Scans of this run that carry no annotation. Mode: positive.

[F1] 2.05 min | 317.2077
149.058 100
172.132 16
150.060 15
317.208 14
105.029 11
285.979 9
175.100 9
224.103 9
129.134 8
183.103 8
295.067 8
307.069 6
83.044 6
98.059 6
84.075 5
195.110 5
293.888 5
240.985 5
307.140 5

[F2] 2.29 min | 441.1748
441.173 100
341.240 16
121.020 12
305.026 12
399.003 10
401.073 10
439.214 10
421.241 10
244.170 9
416.992 9
419.183 9
398.255 9
382.176 8
306.935 8
421.149 8
337.102 7
199.105 7
382.280 7
425.106 7
425.152 7
239.988 7
358.246 7

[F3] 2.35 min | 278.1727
278.172 100
269.170 5
114.098 5
131.127 5
97.071 4
209.134 4
253.086 4
225.088 4
147.044 3
225.155 3
267.103 3
240.152 3
254.956 3
200.121 3
217.016 3
199.114 3
206.118 3
226.065 2
261.183 2
134.955 2
195.035 2
207.077 2

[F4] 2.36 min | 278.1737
278.174 100
114.100 7
131.125 7
270.165 3
249.145 2
257.167 2
107.045 2
248.156 2
199.108 1
240.138 1
216.146 1
266.114 1
253.080 1
269.162 1
269.248 1
255.047 1
215.024 1
260.133 1
217.149 1
267.121 1
137.055 1
208.044 1

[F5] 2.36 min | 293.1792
293.180 100
131.125 8
214.118 7
264.157 4
114.098 4
284.169 3
255.102 3
285.165 3
219.065 2
132.128 2
272.167 2
198.105 2
234.128 2
232.943 1
195.081 1
255.148 1
236.093 1
263.995 1
107.043 1
131.070 1
194.073 1
211.134 1

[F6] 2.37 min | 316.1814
149.057 100
316.183 26
150.062 13
105.028 8
306.128 5
257.032 5
266.037 4
273.112 4
307.176 4
259.144 4
244.141 4
175.116 4
207.100 4
287.141 4
182.114 3
279.135 3
181.007 3
239.152 3
149.030 3

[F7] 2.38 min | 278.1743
278.174 100
107.042 16
214.128 15
205.076 13
225.093 12
275.150 10
259.968 9
108.048 8
249.145 8
265.100 8
267.105 8
125.018 7
181.131 7
192.101 6
210.052 6
231.940 6
266.116 6
269.165 5
130.120 5
221.141 5
217.117 5

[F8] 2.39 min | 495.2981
495.295 100
181.046 11
466.255 8
147.110 7
478.252 7
452.258 6
464.688 6
467.262 6
394.921 6
173.087 6
213.003 5
213.089 5
314.110 5
173.130 5
293.146 5
478.283 5
308.139 5
434.234 5
144.148 4
398.020 4
425.696 4
430.134 4

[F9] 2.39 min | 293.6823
293.679 100
214.119 68
131.129 30
199.966 26
214.000 24
194.137 21
258.956 20
284.178 20
285.144 20
289.936 20
107.059 18
229.050 18
232.134 16
192.078 15
241.857 15
264.154 15
284.123 15
157.023 14
190.085 13
224.082 13
250.141 13
248.120 12

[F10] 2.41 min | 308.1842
308.184 100
279.157 14
137.058 13
131.122 7
288.200 5
249.134 4
115.065 4
240.115 4
299.670 4
256.865 4
306.182 4
208.134 4
292.097 3
299.168 3
110.070 3
302.956 3
162.063 3
285.974 3
176.038 3
247.133 3
191.108 3
289.151 3

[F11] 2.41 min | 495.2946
495.298 100
363.013 20
466.262 11
156.008 11
320.125 9
447.677 9
376.141 9
350.171 9
402.173 8
317.101 8
438.215 8
241.982 7
255.008 7
189.157 7
274.114 7
326.064 7
406.137 7
471.169 7
205.048 6
272.162 6
139.072 6
170.078 6

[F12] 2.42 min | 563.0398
293.013 100
294.019 20
295.015 15
156.008 10
561.282 8
512.179 8
294.046 8
311.024 8
561.206 8
422.981 7
374.113 7
472.527 7
543.635 6
250.076 6
293.931 6
325.083 6
536.061 6
86.088 5
131.002 5
204.065 5
271.028 5
493.748 5

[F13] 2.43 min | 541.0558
271.032 100
156.010 59
181.048 17
273.029 13
128.076 12
426.111 10
538.342 10
239.093 9
327.874 9
434.053 9
220.934 9
368.938 9
528.821 9
245.076 9
394.130 9
448.478 9
469.172 9
219.061 8
525.274 8
172.076 8
377.023 8
390.011 8

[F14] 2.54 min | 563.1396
563.141 100
337.107 22
249.071 12
185.090 11
387.826 9
220.064 9
253.149 8
338.092 7
228.102 7
489.562 7
561.250 7
246.168 6
314.041 6
333.152 6
452.180 6
410.672 6
441.353 6
512.441 6
163.037 6
412.027 6
417.089 6
449.472 6

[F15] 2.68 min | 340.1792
340.178 100
338.110 54
163.073 22
181.043 12
87.041 9
302.802 9
338.198 9
124.037 8
131.110 8
250.995 8
323.099 8
145.064 7
300.917 7
221.065 7
257.059 7
220.927 7
239.125 6
305.141 6
105.030 6
252.097 6
338.167 6
86.090 6

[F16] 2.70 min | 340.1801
338.111 100
340.176 42
163.071 21
338.202 14
273.024 13
288.050 10
289.062 10
274.081 8
307.111 8
200.032 7
196.075 7
294.144 6
274.961 6
329.982 6
270.136 6
328.814 6
263.124 6
338.054 6
261.094 5
226.141 5
138.086 5
150.031 5

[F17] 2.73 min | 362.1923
362.193 100
348.006 23
257.176 20
163.075 20
251.132 17
310.936 17
316.972 16
247.098 15
204.080 15
288.012 14
307.213 14
149.050 14
283.079 13
340.108 13
351.704 13
191.112 12
286.059 12
325.163 12
212.038 12
172.134 11
106.065 10
324.177 10

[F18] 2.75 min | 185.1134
185.113 100
163.114 11
160.999 10
145.930 7
172.087 6
180.019 6
139.082 5
129.099 4
164.113 4
183.074 4
162.066 4
181.953 3
135.007 3
143.955 3
163.001 3

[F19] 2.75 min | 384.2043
384.205 100
365.103 6
126.088 5
267.123 5
324.124 4
351.066 4
283.153 4
340.231 4
341.021 4
244.095 4
382.249 4
365.221 4
281.108 4
291.991 4
167.080 3
365.914 3
285.114 3
228.058 3
286.855 3
253.094 3
379.182 3
233.155 3

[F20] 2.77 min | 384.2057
384.204 100
327.957 10
287.104 10
285.108 9
370.029 9
314.095 9
325.153 9
313.250 8
161.013 8
317.869 8
81.031 7
190.109 7
192.097 7
244.096 7
305.198 7
361.031 7
86.092 7
123.040 7
218.988 7
304.143 7
149.062 6
151.009 6

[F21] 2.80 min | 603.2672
415.165 100
416.166 29
263.079 11
433.161 5
460.076 5
597.585 4
460.145 4
245.088 4
380.414 4
415.207 4
581.917 4
422.171 4
246.878 4
417.182 4
600.258 4
373.181 4
343.142 3
418.140 3
437.152 3
529.333 3
228.062 3
403.122 3

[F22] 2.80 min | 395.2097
337.098 100
303.167 74
317.752 51
211.092 44
188.100 37
297.185 35
109.025 33
254.110 33
205.060 32
324.129 32
232.126 31
211.044 28
215.024 28
133.085 27
235.125 27
338.113 27
273.053 26
180.112 25
79.050 24
393.189 24
134.021 23
273.130 23

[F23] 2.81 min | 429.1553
429.151 100
232.089 30
181.107 21
427.219 20
426.721 20
232.064 19
370.102 17
287.011 15
285.091 15
418.697 15
288.122 14
329.042 14
357.096 14
151.084 14
270.097 14
300.121 14
363.102 14
235.110 13
309.144 13
394.062 13
322.059 13
335.714 13

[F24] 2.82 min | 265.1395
265.141 100
220.085 9
163.005 7
243.147 5
187.109 4
154.986 4
242.098 4
125.073 4
196.164 4
116.065 4
131.080 4
261.133 3
195.097 3
89.020 3
211.929 3
260.084 3

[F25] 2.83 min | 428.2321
428.233 100
180.102 14
408.694 12
180.060 11
344.056 10
385.394 10
383.115 10
218.055 9
403.203 9
408.060 9
313.144 9
265.096 8
313.243 8
118.088 8
166.092 8
309.163 8
334.897 8
133.082 8
186.121 8
398.175 8
409.803 8
411.290 8

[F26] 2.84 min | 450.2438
450.246 100
448.235 6
144.071 6
142.123 5
239.158 5
342.871 5
133.083 5
188.097 5
333.200 4
332.030 4
345.041 4
123.049 4
233.089 4
197.029 4
312.129 4
319.064 4
360.750 4
172.140 4
426.498 4
233.037 4
269.051 4
308.119 4

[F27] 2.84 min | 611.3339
611.326 100
609.336 25
608.315 24
608.815 10
470.272 10
609.286 9
287.149 7
464.268 7
371.203 7
368.127 7
520.086 7
485.254 6
333.207 6
333.867 6
187.106 6
133.060 6
588.829 6
408.299 5
584.764 5
349.203 5
134.075 5
307.152 5

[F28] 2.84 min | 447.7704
89.060 100
254.143 69
388.154 39
401.048 39
428.135 38
188.101 36
290.069 36
445.235 35
171.062 33
210.119 33
262.123 33
337.130 32
245.148 31
260.073 31
378.669 31
367.666 28
332.912 27
233.055 26
274.116 26
438.468 26
439.255 26
148.115 25

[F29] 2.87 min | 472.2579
472.257 100
347.168 24
375.093 7
468.811 7
273.172 7
310.944 6
236.983 6
343.033 6
461.268 6
133.084 6
257.088 6
188.102 5
218.089 5
310.109 5
385.149 5
447.522 5
259.114 5
345.081 5
233.077 5
425.056 5
182.096 5
361.100 5

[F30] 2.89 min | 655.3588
337.103 100
338.107 89
652.337 57
644.865 54
652.839 49
339.120 42
653.253 42
221.136 40
631.633 38
544.135 36
552.661 36
133.092 35
233.078 33
622.016 33
195.055 32
501.742 32
174.059 27
345.010 27
376.227 27
439.536 27
531.911 27
644.448 27

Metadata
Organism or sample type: Homo sapiens
Instrument: maXis
Study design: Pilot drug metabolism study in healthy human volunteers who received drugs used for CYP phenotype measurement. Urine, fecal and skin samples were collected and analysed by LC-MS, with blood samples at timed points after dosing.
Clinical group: healthy
Material: feces
Project: DrugMetabolism
Keywords: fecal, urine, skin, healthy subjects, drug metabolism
